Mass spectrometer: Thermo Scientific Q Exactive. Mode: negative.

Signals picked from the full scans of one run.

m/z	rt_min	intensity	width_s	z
158.040	8.05	1.1e5	14	-
157.908	8.06	6.8e5	10	-
411.107	8.06	5.1e5	10	1
128.999	8.06	3.3e5	22	-
413.057	8.06	2.6e5	9	-
274.002	8.06	2.6e5	8	-
85.029	8.06	2.2e5	20	-
195.010	8.06	1.3e5	13	-
118.041	8.06	1.2e5	35	-
333.091	8.06	7.4e5	14	-
158.028	8.06	7.3e5	16	-
305.056	8.06	2.5e5	15	-
227.067	8.06	2.3e5	12	-
293.077	8.06	1.9e5	8	-
267.117	8.06	1.2e5	8	-
114.038	8.07	8.7e5	13	-
116.972	8.07	3.0e5	45	-
289.101	8.07	1.4e5	10	-
224.067	8.08	3.4e5	20	-
130.996	8.08	2.4e5	17	-
322.076	8.08	2.3e5	14	-
321.112	8.08	2.1e5	8	-
101.060	8.08	3.2e5	45	-
150.056	8.08	2.8e5	17	-
223.028	8.08	2.7e5	31	-
297.031	8.08	2.5e5	9	-
276.977	8.08	2.1e5	9	-
99.008	8.08	1.6e5	8	-
118.969	8.08	1.1e5	28	-
191.019	8.09	3.1e5	14	-
225.025	8.09	2.6e5	28	-
195.088	8.09	1.7e5	10	-
205.049	8.09	1.7e5	17	-
334.094	8.09	1.4e5	9	-
377.080	8.09	1.3e5	11	-
440.076	8.09	4.7e5	9	1
226.012	8.09	3.2e5	19	-
175.001	8.09	2.0e5	19	-
111.008	8.09	1.2e5	26	-
329.085	8.09	1.1e5	11	-
